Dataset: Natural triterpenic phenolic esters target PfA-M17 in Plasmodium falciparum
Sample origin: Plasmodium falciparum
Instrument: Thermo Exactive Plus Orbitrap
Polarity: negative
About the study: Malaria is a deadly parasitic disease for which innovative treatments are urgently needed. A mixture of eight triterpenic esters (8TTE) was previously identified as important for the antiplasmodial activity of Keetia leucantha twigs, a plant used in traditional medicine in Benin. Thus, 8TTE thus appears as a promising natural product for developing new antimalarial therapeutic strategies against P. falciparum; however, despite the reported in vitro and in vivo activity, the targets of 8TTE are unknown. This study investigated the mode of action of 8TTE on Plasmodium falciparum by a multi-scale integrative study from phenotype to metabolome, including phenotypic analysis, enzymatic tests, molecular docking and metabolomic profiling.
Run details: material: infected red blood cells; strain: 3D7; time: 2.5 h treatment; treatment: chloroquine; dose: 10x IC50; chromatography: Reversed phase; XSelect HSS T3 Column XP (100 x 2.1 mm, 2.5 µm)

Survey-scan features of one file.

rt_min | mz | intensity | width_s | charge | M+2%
18.54 | 493.363 | 5.5e5 | 7 | 1 | -
18.54 | 510.342 | 4.3e5 | 10 | - | -
18.55 | 511.373 | 2.3e6 | 5 | 1 | -
18.55 | 370.258 | 2.0e6 | 6 | 1 | -
18.55 | 510.389 | 1.9e6 | 7 | 1 | -
18.55 | 539.368 | 1.6e6 | 7 | 1 | -
18.55 | 492.332 | 1.2e6 | 8 | 1 | -
18.55 | 424.306 | 6.5e5 | 6 | 1 | -
18.55 | 506.358 | 5.3e5 | 5 | 1 | -
18.55 | 498.342 | 4.8e5 | 4 | 1 | -
18.56 | 573.406 | 3.9e6 | 4 | 1 | 7
18.56 | 318.183 | 2.7e6 | 6 | 1 | 30
18.56 | 567.472 | 2.6e6 | 6 | 1 | 7
18.56 | 565.420 | 1.8e6 | 4 | 1 | -
18.56 | 572.409 | 9.7e5 | 4 | - | -
18.56 | 469.363 | 9.5e5 | 14 | - | -
18.56 | 583.467 | 8.0e5 | 6 | 1 | -
18.56 | 442.316 | 6.0e5 | 6 | 1 | -
18.56 | 253.167 | 5.5e5 | 5 | - | -
18.56 | 331.238 | 5.0e5 | 5 | 1 | -
18.57 | 523.373 | 3.8e6 | 4 | 1 | -
18.58 | 409.342 | 5.0e5 | 8 | - | -
18.59 | 266.175 | 3.1e6 | 8 | 1 | -
18.59 | 425.337 | 1.0e6 | 10 | 1 | -
18.59 | 345.274 | 8.2e5 | 10 | - | -
18.61 | 284.150 | 2.0e6 | 6 | 1 | -
18.61 | 299.149 | 4.4e5 | 8 | - | -
18.61 | 362.217 | 1.4e6 | 13 | 1 | -
18.61 | 567.436 | 6.9e5 | 8 | 1 | -
18.62 | 529.348 | 1.6e6 | 13 | 1 | -
18.62 | 299.197 | 8.2e5 | 9 | - | -
18.62 | 338.173 | 4.8e5 | 7 | - | -
18.63 | 329.244 | 4.2e6 | 6 | 1 | -
18.63 | 312.217 | 3.3e6 | 11 | 1 | -
18.63 | 330.191 | 3.2e6 | 7 | 1 | -
18.63 | 269.186 | 1.3e6 | 6 | 1 | -
18.63 | 294.206 | 1.3e6 | 5 | 1 | 16
18.63 | 376.233 | 9.3e5 | 13 | - | -
18.63 | 512.321 | 4.9e5 | 4 | - | -
18.64 | 328.176 | 1.7e6 | 10 | 1 | -
18.64 | 285.189 | 5.4e5 | 10 | - | -
18.64 | 292.155 | 5.3e5 | 5 | - | -
18.64 | 331.223 | 5.1e5 | 19 | - | -
18.64 | 526.337 | 4.9e5 | 6 | - | -
18.64 | 443.384 | 4.2e5 | 12 | - | -
18.65 | 395.290 | 3.3e6 | 7 | 1 | -
18.65 | 346.239 | 2.1e6 | 4 | 1 | -
18.65 | 267.159 | 1.3e6 | 7 | 1 | -
18.65 | 497.395 | 1.1e6 | 4 | 1 | -
18.65 | 264.160 | 1.0e6 | 4 | - | -
18.65 | 382.306 | 9.9e5 | 4 | 1 | -
18.65 | 305.186 | 9.3e5 | 7 | - | -
18.65 | 325.212 | 9.1e5 | 27 | - | -
18.65 | 409.306 | 7.9e5 | 8 | - | -
18.65 | 439.316 | 7.7e5 | 6 | 1 | -
18.65 | 513.389 | 6.2e5 | 6 | - | -
18.65 | 522.353 | 4.9e5 | 12 | - | -
18.65 | 354.300 | 4.6e5 | 8 | - | -
18.66 | 367.295 | 3.5e6 | 13 | 1 | -
18.66 | 497.431 | 1.6e6 | 4 | 1 | -
18.66 | 456.296 | 1.5e6 | 4 | 1 | -
18.66 | 291.171 | 1.3e6 | 4 | - | -
18.66 | 413.301 | 1.0e6 | 6 | 1 | -
18.66 | 310.165 | 8.4e5 | 13 | - | -
18.66 | 347.279 | 5.3e5 | 7 | - | -
18.66 | 379.295 | 4.7e5 | 6 | - | -
18.67 | 531.400 | 3.1e6 | 4 | 1 | -
18.67 | 252.160 | 1.9e6 | 17 | 1 | -
18.67 | 353.048 | 9.3e5 | 5 | 1 | -
18.67 | 589.478 | 7.4e5 | 4 | - | -
18.67 | 434.311 | 6.3e5 | 4 | - | -
18.67 | 251.176 | 5.8e5 | 6 | - | -
18.67 | 501.353 | 5.0e5 | 7 | - | -
18.68 | 531.436 | 3.3e6 | 5 | 1 | -
18.68 | 390.285 | 1.8e6 | 3 | 1 | -
18.68 | 294.218 | 1.2e6 | 4 | 1 | -
18.68 | 475.337 | 9.3e5 | 5 | 1 | -
18.68 | 279.159 | 5.5e5 | 4 | - | -
18.68 | 614.473 | 4.8e5 | 5 | - | -
18.69 | 334.222 | 3.7e6 | 6 | 1 | -
18.69 | 282.147 | 3.6e6 | 4 | 1 | 30
18.69 | 474.353 | 1.6e6 | 5 | 1 | -
18.69 | 292.176 | 1.3e6 | 7 | 1 | -
18.69 | 545.379 | 8.1e5 | 6 | 1 | -
18.69 | 453.368 | 6.7e5 | 12 | 1 | -
18.69 | 453.332 | 6.3e5 | 6 | - | -
18.69 | 374.253 | 4.9e5 | 6 | - | -
18.69 | 547.431 | 4.6e5 | 4 | - | -
18.70 | 470.322 | 2.2e6 | 4 | 1 | -
18.70 | 523.374 | 2.0e6 | 5 | 1 | -
18.70 | 467.311 | 1.6e6 | 4 | 1 | -
18.70 | 272.150 | 1.5e6 | 6 | - | -
18.70 | 527.368 | 1.3e6 | 19 | 1 | -
18.70 | 489.353 | 1.1e6 | 6 | 1 | -
18.70 | 525.389 | 9.0e5 | 4 | 1 | -
18.70 | 515.368 | 8.7e5 | 5 | 1 | -
18.70 | 346.184 | 5.8e5 | 6 | - | -
18.70 | 556.394 | 5.8e5 | 6 | - | -
18.70 | 536.369 | 5.6e5 | 7 | - | -
18.71 | 481.327 | 3.5e6 | 4 | 1 | -
18.71 | 521.358 | 1.1e6 | 6 | 1 | -
18.71 | 484.338 | 8.6e5 | 5 | 1 | -
18.71 | 464.311 | 6.0e5 | 4 | - | -
18.71 | 553.384 | 5.3e5 | 5 | - | -
18.72 | 357.275 | 1.9e6 | 6 | 1 | -
18.72 | 297.170 | 1.7e6 | 6 | 1 | -
18.72 | 304.175 | 1.2e6 | 7 | 1 | -
18.72 | 551.368 | 6.3e5 | 10 | - | -
18.72 | 303.191 | 5.9e5 | 11 | - | -
18.72 | 545.452 | 5.2e5 | 7 | - | -
18.72 | 350.232 | 4.9e5 | 6 | - | -
18.72 | 609.410 | 4.4e5 | 6 | - | -
18.73 | 537.353 | 3.9e6 | 4 | 1 | -
18.73 | 346.222 | 3.1e6 | 6 | 1 | -
18.73 | 519.342 | 1.9e6 | 4 | 1 | -
18.73 | 557.379 | 1.8e6 | 6 | 1 | -
18.73 | 498.353 | 8.9e5 | 6 | 1 | -
18.73 | 386.326 | 7.9e5 | 7 | - | -
18.73 | 254.212 | 5.2e5 | 6 | - | -
18.73 | 373.139 | 5.0e5 | 4 | - | -
18.74 | 330.227 | 2.3e6 | 6 | - | -
18.74 | 579.399 | 1.2e6 | 8 | 1 | -
18.74 | 341.207 | 8.3e5 | 6 | - | -
18.74 | 594.410 | 5.3e5 | 7 | - | -
18.74 | 599.389 | 4.8e5 | 7 | - | -
18.75 | 575.368 | 2.1e6 | 4 | 1 | -
18.75 | 358.203 | 1.0e6 | 10 | 1 | -
18.75 | 577.384 | 7.4e5 | 6 | 1 | -
18.75 | 482.358 | 6.6e5 | 5 | - | -
18.75 | 468.617 | 5.8e5 | 6 | - | -
18.75 | 555.363 | 4.7e5 | 9 | - | -
18.75 | 567.363 | 4.7e5 | 7 | - | -
18.75 | 257.186 | 2.5e6 | 7 | 1 | -
18.75 | 613.405 | 2.2e6 | 4 | 1 | -
18.75 | 554.379 | 1.8e6 | 5 | 1 | -
18.75 | 505.327 | 6.6e5 | 7 | - | -
18.75 | 266.212 | 5.5e5 | 6 | - | -
18.75 | 592.394 | 5.1e5 | 6 | - | -
18.76 | 258.170 | 3.2e6 | 6 | - | -
18.76 | 538.384 | 9.8e5 | 8 | - | -
18.76 | 595.395 | 9.4e5 | 7 | 1 | -
18.76 | 468.343 | 4.7e5 | 9 | - | -
18.76 | 314.152 | 4.5e5 | 6 | - | -
18.76 | 571.394 | 4.3e5 | 6 | - | -
18.76 | 321.217 | 4.2e5 | 7 | - | -
18.77 | 301.212 | 2.9e6 | 6 | 1 | -
18.77 | 937.238 | 1.5e6 | 7 | 1 | 15
18.77 | 402.210 | 1.4e6 | 6 | 1 | -
18.77 | 596.426 | 1.3e6 | 6 | 1 | -
18.77 | 468.115 | 9.4e5 | 6 | - | -
18.77 | 610.404 | 8.0e5 | 6 | 1 | -
18.77 | 357.311 | 7.5e5 | 8 | - | -
18.77 | 401.213 | 6.8e5 | 5 | - | -
18.77 | 568.394 | 4.8e5 | 6 | - | -
18.78 | 328.285 | 4.0e6 | 5 | 1 | -
18.78 | 383.290 | 2.9e6 | 4 | 1 | -
18.78 | 271.202 | 1.0e6 | 18 | - | -
18.78 | 428.300 | 9.6e5 | 6 | 1 | -
18.78 | 412.305 | 9.1e5 | 5 | 1 | -
18.78 | 290.197 | 6.7e5 | 6 | - | -
18.78 | 607.395 | 6.0e5 | 6 | - | -
18.78 | 451.316 | 5.6e5 | 6 | - | -
18.78 | 444.295 | 5.0e5 | 6 | - | -
18.78 | 439.353 | 4.7e5 | 9 | - | -
18.79 | 282.170 | 3.5e6 | 20 | - | -
18.79 | 354.264 | 3.2e6 | 5 | 1 | -
18.79 | 441.332 | 2.8e6 | 4 | 1 | -
18.79 | 305.172 | 1.4e6 | 4 | 1 | -
18.79 | 399.285 | 1.3e6 | 8 | 1 | -
18.79 | 384.274 | 1.1e6 | 5 | 1 | -
18.79 | 382.259 | 9.2e5 | 6 | - | -
18.79 | 411.321 | 7.1e5 | 5 | - | -
18.79 | 398.253 | 6.1e5 | 7 | - | -
18.79 | 499.410 | 5.0e5 | 4 | - | -
18.79 | 427.316 | 4.7e5 | 8 | - | -
18.79 | 317.195 | 4.3e5 | 4 | - | -
18.79 | 426.285 | 4.2e5 | 6 | - | -
18.80 | 352.248 | 3.8e6 | 5 | 1 | -
18.80 | 467.107 | 3.7e6 | 6 | 2 | -
18.80 | 424.306 | 3.6e6 | 5 | 1 | -
18.80 | 298.165 | 3.6e6 | 12 | 1 | -
18.80 | 935.222 | 2.8e6 | 6 | 1 | -
18.80 | 426.321 | 1.7e6 | 6 | 1 | -
18.80 | 451.353 | 1.6e6 | 7 | 1 | -
18.80 | 400.305 | 1.4e6 | 4 | 1 | -
18.80 | 452.300 | 1.3e6 | 4 | 1 | -
18.80 | 437.301 | 1.0e6 | 6 | 1 | -
18.80 | 533.431 | 9.7e5 | 4 | 1 | -
18.80 | 356.279 | 8.4e5 | 7 | - | -
18.80 | 440.300 | 8.3e5 | 6 | 1 | -
18.80 | 438.285 | 8.2e5 | 6 | 1 | -
18.80 | 396.274 | 6.3e5 | 5 | - | -
18.80 | 281.223 | 6.1e5 | 6 | - | -
18.80 | 398.290 | 5.9e5 | 5 | - | -
18.80 | 280.155 | 4.8e5 | 19 | - | -
18.81 | 422.290 | 1.5e6 | 6 | 1 | -
18.81 | 319.215 | 8.7e5 | 4 | - | -
18.81 | 510.389 | 6.2e5 | 7 | 1 | -
18.81 | 318.227 | 4.7e5 | 6 | - | -
18.81 | 443.311 | 4.3e5 | 6 | - | -
18.82 | 368.243 | 2.1e6 | 5 | 1 | -
18.82 | 283.238 | 6.9e5 | 7 | - | -
18.82 | 471.306 | 6.5e5 | 4 | - | -
18.83 | 481.400 | 4.0e6 | 6 | 1 | -
18.83 | 329.207 | 1.8e6 | 6 | 1 | -
18.83 | 479.384 | 1.2e6 | 6 | 1 | -
18.83 | 255.171 | 8.7e5 | 7 | - | -
18.83 | 566.452 | 7.7e5 | 8 | 1 | -
18.83 | 299.149 | 6.3e5 | 7 | - | -
18.84 | 383.254 | 3.6e6 | 7 | 1 | -
18.84 | 442.316 | 2.3e6 | 8 | 1 | -
18.84 | 368.279 | 4.8e5 | 7 | - | -
18.84 | 394.295 | 4.4e5 | 8 | - | -
18.85 | 439.316 | 1.3e6 | 10 | 1 | -
18.85 | 360.291 | 1.1e6 | 6 | 1 | -
18.85 | 484.374 | 4.9e5 | 8 | - | -
18.86 | 408.274 | 7.3e5 | 5 | - | -
18.86 | 342.191 | 7.1e5 | 19 | - | -
18.86 | 336.194 | 5.1e5 | 9 | - | -
18.87 | 583.431 | 4.2e5 | 7 | - | -
18.88 | 297.170 | 1.6e6 | 6 | 1 | -
18.88 | 293.186 | 1.3e6 | 6 | 1 | -
18.88 | 281.186 | 1.0e6 | 13 | - | -
18.88 | 327.200 | 1.0e6 | 6 | - | -
18.88 | 317.207 | 9.3e5 | 6 | - | -
18.88 | 279.159 | 4.9e5 | 6 | - | -
18.89 | 339.300 | 3.9e6 | 8 | 1 | -
18.89 | 458.311 | 2.4e6 | 5 | 1 | -
18.89 | 599.426 | 8.5e5 | 4 | 1 | -
18.89 | 340.284 | 4.5e5 | 11 | - | -
18.89 | 444.332 | 4.3e5 | 4 | - | -
18.90 | 543.363 | 2.2e6 | 5 | - | -
18.90 | 460.327 | 9.9e5 | 4 | 1 | -
18.90 | 375.277 | 9.8e5 | 8 | 1 | 35
18.90 | 254.212 | 8.7e5 | 5 | - | -
18.90 | 482.358 | 8.3e5 | 13 | 1 | -
18.90 | 380.207 | 8.1e5 | 6 | - | -
18.90 | 457.400 | 5.8e5 | 9 | 1 | -
18.90 | 601.478 | 5.1e5 | 4 | - | -
18.90 | 483.415 | 4.6e5 | 4 | - | -
18.90 | 546.363 | 4.3e5 | 4 | - | -
18.90 | 617.436 | 4.3e5 | 4 | - | -
18.90 | 342.300 | 4.5e6 | 6 | 1 | -
18.90 | 327.228 | 4.0e6 | 6 | 1 | -
18.90 | 352.188 | 2.0e6 | 4 | 1 | 33
18.90 | 267.207 | 1.6e6 | 6 | 1 | -
18.90 | 299.185 | 4.9e5 | 4 | - | -
18.90 | 404.264 | 4.2e5 | 6 | - | -
18.91 | 255.207 | 4.1e6 | 14 | 1 | -
18.91 | 386.290 | 5.3e5 | 6 | - | -
18.92 | 410.290 | 1.6e6 | 6 | 1 | -
18.92 | 291.184 | 1.2e6 | 13 | 1 | 35
18.92 | 283.173 | 5.5e5 | 20 | - | -
18.92 | 551.405 | 5.2e5 | 6 | - | -
18.92 | 334.178 | 4.5e5 | 9 | - | -
18.93 | 395.290 | 3.7e6 | 8 | 1 | -
18.93 | 559.394 | 2.5e6 | 4 | 1 | -
18.93 | 308.259 | 2.4e6 | 5 | 1 | -
18.93 | 495.343 | 2.1e6 | 6 | 1 | -
18.93 | 543.400 | 7.7e5 | 8 | - | -
18.93 | 304.212 | 6.0e5 | 6 | - | -
18.93 | 498.342 | 4.8e5 | 4 | - | -
18.94 | 304.168 | 2.2e6 | 6 | 1 | 35
18.94 | 565.384 | 1.3e6 | 7 | 1 | -
18.94 | 582.483 | 6.6e5 | 7 | 1 | -
18.94 | 551.369 | 5.3e5 | 8 | - | -
18.94 | 607.467 | 4.6e5 | 3 | - | -
18.95 | 338.269 | 3.0e6 | 6 | 1 | -
18.95 | 541.384 | 1.2e6 | 6 | 1 | -
18.95 | 540.400 | 8.4e5 | 7 | 1 | -
18.95 | 527.405 | 6.4e5 | 8 | - | -
18.95 | 415.353 | 4.6e5 | 8 | - | -
18.96 | 579.400 | 4.1e6 | 4 | 1 | -
18.96 | 498.390 | 2.1e6 | 7 | 1 | -
18.96 | 335.210 | 1.7e6 | 9 | - | -
18.96 | 469.327 | 1.7e6 | 7 | 1 | -
18.96 | 525.389 | 1.2e6 | 8 | 1 | 18
18.96 | 627.420 | 1.1e6 | 5 | 1 | -
18.96 | 250.217 | 8.8e5 | 5 | - | -
18.96 | 489.353 | 8.1e5 | 7 | 1 | -
18.96 | 278.152 | 6.4e5 | 6 | - | -
18.96 | 555.363 | 6.1e5 | 9 | - | -
18.96 | 555.472 | 5.5e5 | 8 | - | -
18.96 | 310.191 | 5.0e5 | 3 | - | -
18.96 | 267.171 | 4.9e5 | 9 | - | -
18.97 | 368.316 | 1.5e6 | 6 | 1 | -
18.97 | 371.222 | 7.7e5 | 5 | - | -
18.97 | 299.197 | 7.5e5 | 9 | - | -
18.97 | 348.199 | 7.4e5 | 7 | - | -
18.97 | 608.426 | 6.9e5 | 6 | 1 | -
18.97 | 335.197 | 5.2e5 | 10 | - | -
18.97 | 611.426 | 4.9e5 | 8 | - | -
18.97 | 595.431 | 4.3e5 | 13 | - | -
18.98 | 384.238 | 2.4e6 | 6 | 1 | -
18.98 | 542.416 | 2.0e6 | 7 | 1 | -
18.98 | 539.369 | 1.9e6 | 7 | 1 | -
18.98 | 537.353 | 1.3e6 | 5 | 1 | -
18.98 | 557.379 | 1.0e6 | 10 | 1 | -
18.98 | 609.410 | 8.6e5 | 5 | - | -
18.98 | 569.379 | 5.7e5 | 9 | 1 | -
18.98 | 577.431 | 4.9e5 | 4 | - | -
18.98 | 255.159 | 4.2e5 | 6 | - | -
18.98 | 650.509 | 4.1e5 | 6 | - | -
18.99 | 372.219 | 4.1e6 | 5 | 1 | -
18.99 | 329.243 | 3.1e6 | 6 | 1 | -
18.99 | 566.415 | 1.9e6 | 6 | 1 | -
18.99 | 610.441 | 1.8e6 | 5 | 1 | -
18.99 | 334.249 | 1.7e6 | 6 | 1 | 14
18.99 | 346.178 | 1.1e6 | 5 | - | -
18.99 | 593.415 | 9.9e5 | 5 | 1 | -
18.99 | 389.243 | 8.9e5 | 6 | 1 | -
18.99 | 416.226 | 7.9e5 | 6 | - | -
18.99 | 315.199 | 7.0e5 | 9 | - | -
18.99 | 582.410 | 6.2e5 | 20 | 1 | -
18.99 | 337.207 | 5.9e5 | 8 | - | -
18.99 | 499.374 | 5.7e5 | 8 | - | -
18.99 | 623.389 | 5.5e5 | 10 | - | -
18.99 | 526.421 | 5.0e5 | 6 | - | -
18.99 | 594.447 | 4.9e5 | 5 | - | -
18.99 | 556.347 | 4.7e5 | 4 | - | -
18.99 | 269.223 | 4.7e5 | 5 | - | -
18.99 | 645.457 | 4.6e5 | 4 | - | -
18.99 | 598.441 | 4.4e5 | 9 | - | -
18.99 | 512.405 | 4.2e5 | 5 | - | -
19.00 | 315.191 | 9.2e5 | 4 | - | -
19.00 | 344.207 | 8.5e5 | 47 | - | -
19.00 | 283.238 | 7.5e5 | 7 | - | -
19.00 | 324.181 | 7.4e5 | 7 | - | -
19.00 | 459.343 | 7.0e5 | 4 | - | -
19.00 | 400.233 | 5.6e5 | 13 | - | -
19.00 | 529.384 | 4.4e5 | 25 | - | -
19.01 | 328.284 | 4.7e6 | 5 | 1 | -
19.01 | 281.222 | 2.8e6 | 6 | 1 | -
19.01 | 311.186 | 4.8e5 | 13 | - | -
19.01 | 327.264 | 4.3e5 | 6 | - | -
19.02 | 313.164 | 2.4e6 | 5 | 1 | -
19.02 | 285.217 | 1.6e6 | 26 | 1 | -
19.02 | 415.280 | 1.3e6 | 8 | 1 | -
19.02 | 319.214 | 1.0e6 | 4 | - | -
19.02 | 308.186 | 6.2e5 | 21 | - | -
19.02 | 623.498 | 4.5e5 | 7 | - | -
19.03 | 935.222 | 2.8e6 | 6 | 1 | 13
19.03 | 381.275 | 2.3e6 | 7 | 1 | -
19.03 | 467.107 | 2.0e6 | 6 | 2 | -
19.03 | 357.275 | 1.8e6 | 6 | 1 | -
19.04 | 294.170 | 2.4e6 | 7 | 1 | -
19.04 | 469.363 | 7.4e5 | 9 | - | -
19.04 | 612.530 | 4.4e5 | 5 | - | -
19.04 | 402.248 | 4.2e5 | 15 | - | -
19.04 | 572.686 | 4.1e5 | 3 | - | -
19.04 | 581.488 | 6.4e5 | 4 | - | -
19.04 | 568.504 | 5.9e5 | 5 | - | -
19.05 | 374.307 | 3.0e6 | 5 | 1 | -
19.05 | 332.243 | 2.0e6 | 5 | 1 | -
19.05 | 315.264 | 1.9e6 | 6 | 1 | -
19.05 | 346.259 | 1.7e6 | 6 | 1 | -
19.05 | 581.379 | 1.2e6 | 5 | 1 | -
19.05 | 310.166 | 7.7e5 | 5 | - | -
19.05 | 373.311 | 7.2e5 | 4 | - | -
19.05 | 395.326 | 5.6e5 | 6 | - | -
19.06 | 341.196 | 1.7e6 | 5 | 1 | -
19.06 | 273.170 | 7.0e5 | 7 | - | -
19.06 | 568.394 | 4.9e5 | 15 | - | -
19.07 | 541.457 | 1.2e6 | 4 | 1 | -
19.07 | 315.180 | 7.0e5 | 7 | - | -
19.07 | 526.457 | 5.5e5 | 7 | - | -
19.07 | 418.205 | 4.9e5 | 7 | - | -
19.07 | 593.488 | 4.1e5 | 6 | - | -
19.08 | 607.504 | 5.8e5 | 3 | - | -
19.08 | 264.136 | 5.6e5 | 6 | - | -
19.09 | 289.184 | 1.4e6 | 7 | - | -
19.09 | 330.183 | 1.0e6 | 4 | 1 | 29
19.09 | 483.343 | 1.0e6 | 4 | - | -
19.09 | 608.389 | 9.8e5 | 10 | 1 | -
19.09 | 541.348 | 9.8e5 | 4 | 1 | -
19.09 | 455.311 | 9.4e5 | 9 | 1 | -
19.09 | 521.358 | 8.5e5 | 7 | - | -
19.09 | 513.389 | 8.5e5 | 6 | 1 | -
19.09 | 457.327 | 7.6e5 | 6 | - | -
19.09 | 385.233 | 5.0e5 | 29 | - | -
19.09 | 575.405 | 4.9e5 | 4 | - | -
19.09 | 665.436 | 4.6e5 | 7 | - | -
19.09 | 625.368 | 4.6e5 | 6 | - | -
19.09 | 384.311 | 4.3e5 | 9 | - | -
19.10 | 339.228 | 2.5e6 | 6 | 1 | -
19.10 | 380.207 | 1.4e6 | 5 | 1 | -
19.10 | 382.259 | 1.1e6 | 6 | - | -
19.10 | 549.389 | 1.1e6 | 4 | - | -
19.10 | 436.305 | 9.0e5 | 5 | 1 | -
19.10 | 611.389 | 6.9e5 | 12 | - | -
19.10 | 550.384 | 5.7e5 | 7 | - | -
19.10 | 262.180 | 5.6e5 | 9 | - | -
19.10 | 535.374 | 5.4e5 | 6 | - | -
19.10 | 521.394 | 4.6e5 | 4 | - | -
19.10 | 342.208 | 4.1e5 | 5 | - | -
19.11 | 412.269 | 2.6e6 | 6 | 1 | -
19.11 | 385.306 | 2.3e6 | 6 | 1 | -
19.11 | 537.389 | 1.2e6 | 6 | 1 | -
19.11 | 471.342 | 1.2e6 | 13 | 1 | -
19.11 | 275.186 | 7.6e5 | 7 | - | -
